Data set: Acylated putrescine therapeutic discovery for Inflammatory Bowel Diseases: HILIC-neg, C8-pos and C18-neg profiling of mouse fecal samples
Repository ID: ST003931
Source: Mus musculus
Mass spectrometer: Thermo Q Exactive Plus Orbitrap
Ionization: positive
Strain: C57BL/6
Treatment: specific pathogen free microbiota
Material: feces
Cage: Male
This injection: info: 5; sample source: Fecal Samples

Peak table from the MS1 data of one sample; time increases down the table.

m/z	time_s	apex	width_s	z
650.535	447	2.7e5	10	1
775.898	447	3.6e5	7	-
667.829	447	1.1e6	9	-
668.498	447	9.0e5	7	-
736.696	447	6.5e5	4	-
775.229	447	5.7e5	6	1
819.698	447	5.4e5	3	1
654.157	447	3.8e5	9	-
691.836	447	2.1e5	5	-
758.678	447	2.1e5	4	1
760.888	448	7.2e5	8	1
437.318	448	5.1e5	4	1
655.724	448	3.6e5	3	-
746.881	448	3.0e5	7	-
992.727	448	2.9e5	7	-
634.426	448	4.8e5	4	1
761.557	448	2.7e5	7	-
586.683	448	2.1e5	6	-
761.222	448	4.7e5	7	-
574.924	448	4.2e5	6	-
575.174	448	5.2e5	7	-
563.917	448	4.5e5	7	2
861.512	448	4.0e5	4	1
431.407	449	4.6e5	5	-
971.215	449	3.6e5	8	-
1099.709	449	2.9e5	4	-
655.492	449	2.1e5	8	-
553.389	449	8.6e5	4	1
575.426	449	3.9e5	7	-
668.832	449	3.9e5	7	-
644.718	450	3.5e5	6	2
639.147	450	9.3e5	8	-
746.212	450	8.6e5	7	1
633.711	450	4.2e5	7	2
644.466	450	2.4e5	7	2
839.271	450	2.1e5	6	-
564.168	450	5.3e5	8	-
384.383	450	3.7e5	3	1
970.714	450	3.0e5	9	-
633.460	450	3.0e5	6	2
745.878	451	7.3e5	8	-
405.372	451	1.2e6	5	1
746.546	451	6.4e5	8	-
690.566	451	5.2e5	5	1
541.904	451	4.1e5	6	-
948.700	451	3.7e5	8	2
544.508	451	2.7e5	3	1
516.425	451	2.4e5	3	1
657.592	451	5.6e5	4	1
552.910	451	4.8e5	6	2
639.481	451	4.0e5	7	-
580.530	451	2.2e5	4	1
838.936	451	2.2e5	6	-
569.385	451	4.6e5	4	1
574.483	451	4.2e5	9	-
429.394	451	3.5e5	4	-
451.375	452	8.8e5	3	1
731.202	452	8.6e5	7	3
564.430	452	7.4e5	4	1
553.161	452	4.6e5	7	2
622.454	452	3.1e5	7	2
716.861	452	1.1e6	8	3
622.704	452	5.4e5	5	-
809.920	452	3.7e5	7	-
542.656	452	2.5e5	5	-
442.404	452	1.0e6	4	1
928.192	452	2.2e5	9	-
625.141	452	2.2e5	10	-
798.549	452	6.0e5	3	-
821.716	452	5.2e5	3	1
823.926	452	2.9e5	6	3
542.155	453	4.4e5	8	-
748.696	453	4.2e5	3	1
259.242	453	2.5e5	3	-
669.984	453	2.2e5	7	-
838.602	453	2.1e5	6	-
407.349	453	7.5e5	4	1
611.698	453	5.3e5	7	2
458.435	453	5.3e5	3	1
809.251	453	3.6e5	6	3
449.318	453	3.4e5	5	1
646.426	453	3.3e5	5	1
623.206	453	2.6e5	6	-
681.493	453	2.5e5	3	-
1044.262	453	2.4e5	7	1
716.527	453	9.6e5	8	-
926.688	453	9.3e5	8	2
402.394	453	8.9e5	3	1
542.406	453	3.3e5	9	-
427.378	453	2.9e5	5	-
585.429	453	2.5e5	6	-
670.235	453	2.4e5	7	-
429.331	453	2.3e5	4	-
843.698	453	2.3e5	3	1
465.349	453	2.2e5	3	1
395.367	453	2.1e5	5	-
701.852	454	1.2e6	9	3
591.417	454	7.9e5	6	1
567.420	454	7.5e5	13	-
611.447	454	5.2e5	6	2
600.942	454	4.1e5	9	2
530.897	454	3.3e5	9	-
1066.275	454	3.1e5	2	-
799.549	454	2.2e5	4	-
653.454	454	7.2e5	5	1
794.910	454	5.3e5	9	3
531.148	454	4.8e5	7	-
896.630	455	2.1e5	4	-
600.691	456	5.8e5	8	2
780.569	456	4.9e5	7	-
519.891	456	2.7e5	8	2
1021.748	456	2.4e5	8	1
687.176	456	1.3e6	9	1
687.845	456	9.7e5	9	-
779.901	456	5.7e5	6	-
1000.236	456	3.5e5	8	-
520.142	456	3.1e5	7	-
590.186	456	2.5e5	7	-
794.576	456	4.3e5	7	1
631.491	456	3.8e5	4	-
1022.250	456	2.4e5	8	-
780.235	457	7.1e5	8	-
589.685	457	6.1e5	8	-
589.434	457	5.2e5	7	2
658.977	457	2.4e5	6	-
237.075	457	8.9e5	80	-
306.276	457	6.9e5	69	-
765.225	457	6.9e5	9	3
430.390	457	4.3e5	4	1
393.370	457	4.2e5	5	1
659.228	457	3.0e5	6	-
999.735	457	2.9e5	8	1
780.904	457	2.6e5	7	-
578.427	458	6.0e5	8	2
278.245	458	4.0e5	40	-
659.478	458	2.6e5	7	-
578.678	458	6.5e5	6	2
567.672	458	6.1e5	7	2
766.228	458	3.0e5	7	-
858.284	458	2.2e5	7	-
751.218	458	7.7e5	8	-
648.472	458	3.2e5	7	-
636.460	458	2.7e5	10	-
412.414	458	2.7e5	4	-
544.509	459	1.2e6	4	1
637.465	459	4.7e5	8	-
843.608	459	3.2e5	8	-
750.550	459	8.9e5	7	-
567.923	459	4.6e5	8	-
383.367	459	3.9e5	3	1
977.721	459	3.7e5	9	-
395.367	459	2.9e5	4	1
647.971	459	2.9e5	7	-
447.275	459	2.3e5	4	-
636.964	460	3.7e5	5	-
648.221	460	3.6e5	5	-
492.441	460	2.9e5	4	1
637.215	460	5.1e5	6	-
750.884	460	1.0e6	9	1
740.519	460	8.4e5	5	1
765.894	460	6.2e5	10	-
497.396	460	2.6e5	3	-
735.874	461	1.1e6	8	-
736.542	461	9.3e5	8	-
955.708	461	7.8e5	10	-
978.223	461	4.6e5	9	2
658.494	461	1.0e6	9	-
556.665	461	7.5e5	8	-
556.916	461	6.0e5	7	-
556.530	461	3.0e5	6	1
557.167	461	2.4e5	4	-
418.404	461	2.3e5	2	-
843.943	461	2.2e5	7	-
404.388	462	9.4e5	4	1
545.659	462	7.2e5	6	-
637.717	462	2.5e5	4	-
432.441	462	2.3e5	3	-
625.957	462	5.2e5	5	2
828.933	462	5.0e5	6	-
644.153	462	8.2e5	9	-
626.208	462	5.9e5	7	2
556.414	462	5.9e5	9	-
736.877	462	5.2e5	7	-
751.553	462	3.8e5	7	-
401.379	462	3.4e5	3	1
456.404	462	3.3e5	4	1
957.213	462	2.9e5	7	-
829.601	462	2.3e5	7	-
395.388	462	2.3e5	4	-
397.367	462	2.2e5	5	-
572.524	462	9.0e5	4	1
545.909	463	5.5e5	6	-
603.944	463	6.6e5	6	2
695.751	463	2.2e5	5	-
721.199	463	1.3e6	8	3
578.514	463	8.2e5	3	1
614.951	463	6.7e5	6	2
799.247	463	6.6e5	7	3
821.714	463	6.4e5	3	1
438.346	463	4.1e5	6	-
